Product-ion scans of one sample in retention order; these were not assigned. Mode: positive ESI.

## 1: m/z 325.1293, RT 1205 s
106.0550	64
111.9796	168
121.0088	162
123.0477	267
125.8822	374
127.8793	324
132.9658	637
137.1210	100
140.9177	110
146.8688	64
152.9619	89
166.9629	261
174.8898	508
176.8923	191
176.9391	70
184.8922	134
186.9177	66
196.9524	650
200.9181	255
202.9154	999
219.1150	79
219.2065	78
220.9158	341
223.9874	72
236.1440	225
242.1654	61
247.8690	225
262.8805	100
276.8414	92
305.2101	88

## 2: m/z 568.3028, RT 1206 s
100.0452	999
101.0498	109
104.9241	138
106.1375	72
151.0223	69
171.0910	406
175.1163	156
189.9072	60
192.8716	64
196.2347	62
201.8998	66
208.0051	90
214.9109	209
231.2504	85
257.2631	258
295.8536	60
300.9890	141
303.1384	248
310.8400	143
312.7068	103
324.1408	254
332.7871	61
338.0885	62
360.9840	56
373.9928	245
379.2220	89
406.1389	64
413.7553	253
458.7114	103
474.8739	157
476.4074	66
497.2586	60
517.5162	62
532.5613	80
538.9194	104
539.2489	253

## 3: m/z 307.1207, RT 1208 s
105.0288	87
105.0652	155
106.0026	87
115.0516	51
118.0410	284
118.8705	71
118.9121	58
119.0429	45
121.0328	52
121.0585	67
133.0630	269
134.0677	252
145.0660	42
146.0413	128
147.0386	132
161.0596	465
162.0643	157
163.0594	38
173.0591	82
174.0371	367
175.0380	51
184.8957	41
186.0268	88
186.9183	44
189.0591	260
190.0606	50
202.0253	679
202.9085	63
203.0317	64
216.9152	74
217.0493	999
218.0552	403
219.0520	88
256.8425	109
270.8333	49
282.8624	43

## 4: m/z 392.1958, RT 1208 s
100.0483	354
100.0782	251
108.0035	421
131.0742	313
136.0627	809
140.9188	312
162.0592	293
165.0610	473
168.9849	254
184.9597	687
211.0693	494
213.0682	292
214.0904	625
226.0960	644
228.1292	291
239.0926	717
244.8771	972
254.0880	242
255.0856	575
256.0964	861
256.1625	667
260.8994	482
262.0178	428
268.0951	555
269.0634	313
270.1046	771
283.1287	542
292.8849	261
299.1216	800
300.1330	284
301.1247	516
311.1562	999
321.0837	250
336.0670	278
364.0923	365
366.1085	441

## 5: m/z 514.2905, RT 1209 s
115.0740	527
125.0267	404
142.0461	117
161.0804	208
199.1347	277
207.1033	400
219.8437	999
237.0928	329
239.1165	310
252.0613	311
253.1064	436
264.8971	128
266.8313	119
280.8743	469
288.8876	186
300.8088	123
308.8033	160
309.8846	231
310.9086	194
313.8049	660
327.0479	117
336.9824	116
347.1274	219
353.2063	776
354.0619	280
360.8520	255
367.8192	119
370.2319	255
372.3025	118
380.2312	341
396.8631	541
408.0658	111
454.0648	387
459.5586	202
470.0569	118
483.7207	120

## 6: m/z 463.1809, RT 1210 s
116.0218	67
132.0827	173
177.0487	145
178.0429	221
178.0816	56
189.9727	61
204.1116	273
228.1511	125
233.0298	266
236.1646	118
239.8690	100
240.9611	63
241.1973	221
242.9189	86
254.0791	439
257.8462	132
267.1227	99
282.9054	68
283.1248	999
283.9377	78
284.1244	169
286.2665	114
286.7894	154
287.7999	101
294.9483	97
297.0876	102
298.8620	115
299.1083	84
300.1159	151
301.0542	76
303.7990	73
311.1523	191
365.0924	460
366.1023	249
366.1932	78
392.1217	76

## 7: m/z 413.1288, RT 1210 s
105.0464	49
112.9612	47
116.0166	314
119.0546	329
123.0518	488
126.9724	78
133.0969	942
135.0693	118
136.0624	999
138.0546	52
145.0666	231
146.0596	369
156.0736	251
163.0444	96
172.9394	372
176.0664	517
189.9008	56
191.9171	104
198.8955	137
201.2279	60
204.9592	65
205.0215	61
213.0354	72
218.9408	80
220.9331	226
230.8141	116
248.0110	219
251.0881	250
252.2029	354
258.8484	128
270.1494	128
274.0324	63
314.9049	252
377.1137	58

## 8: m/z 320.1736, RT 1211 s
100.0494	999
110.9667	458
125.0600	512
127.0422	213
140.9625	422
144.9203	80
145.1676	75
156.9571	673
158.0255	88
158.9743	582
160.9250	190
161.9830	157
168.9091	366
171.8653	184
174.9408	383
178.8675	176
180.9140	267
184.8904	134
187.9568	66
188.9068	125
198.9271	535
201.0445	311
202.9106	469
218.0734	125
256.1271	68
284.0694	80

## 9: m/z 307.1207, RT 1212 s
101.0375	117
103.0557	114
105.0716	65
118.0421	172
121.0204	56
122.0612	75
126.9388	33
129.0286	44
131.0519	98
133.0598	131
134.0019	194
146.0368	211
158.0349	51
159.0990	70
161.0624	779
162.0632	40
163.0719	37
174.0317	219
184.8999	136
185.8980	67
189.0547	242
190.0504	80
198.9286	76
202.0270	681
202.9098	270
203.0337	78
204.0259	34
214.0219	37
217.0488	999
218.0634	245
219.0565	46
228.9097	69
229.0576	99
241.0518	45
244.8725	121
246.8677	38

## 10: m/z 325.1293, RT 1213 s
110.9908	105
120.9543	153
121.0144	36
124.9530	79
129.0242	106
137.1751	50
137.9953	65
140.9085	115
146.9325	315
151.1172	144
151.1470	36
152.9224	204
154.9635	85
162.9062	39
172.8649	55
173.0691	64
180.9425	111
183.1035	88
186.9274	105
192.8828	80
202.9100	999
203.7955	54
206.9034	200
207.0497	201
209.8773	135
212.8675	172
216.9264	103
218.1208	87
220.9208	287
238.8504	40
244.8844	36
252.0391	37
275.8375	139
291.2049	47
296.7207	82
299.7555	40

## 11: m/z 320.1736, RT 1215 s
100.0523	964
101.0530	183
102.9943	107
110.0687	409
120.9468	140
121.0639	639
124.9330	67
130.0066	180
130.8908	446
133.0744	219
140.9581	299
143.9378	375
144.9905	317
158.9209	422
163.0464	999
177.0162	271
177.0482	420
186.9248	178
188.9041	79
195.7816	70
196.9678	254
200.8085	96
200.9322	369
202.9124	590
204.9255	322
213.9685	317
220.9237	234
233.0727	77

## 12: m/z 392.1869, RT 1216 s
121.0773	281
124.0753	143
136.0531	830
137.0732	228
156.8857	278
164.0806	322
166.0954	571
170.0414	148
182.0708	351
184.0890	344
211.0695	135
212.0982	151
214.0651	210
216.1068	168
220.0590	404
228.0707	130
232.9044	145
236.0280	112
248.8733	128
253.0609	294
254.0926	313
255.1263	833
256.0952	999
257.1106	147
269.1037	204
282.0764	302
283.1195	594
284.1343	169
290.8854	141
299.1181	579
301.1191	126
303.8625	311
313.1439	221
320.0506	205
348.0571	370
364.0978	179

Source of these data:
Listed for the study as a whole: Human, Rat, Mouse, Monkey
Acquired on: 6530 QTOF/MS
Run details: time: 4 h; material: liver microsomes
Study: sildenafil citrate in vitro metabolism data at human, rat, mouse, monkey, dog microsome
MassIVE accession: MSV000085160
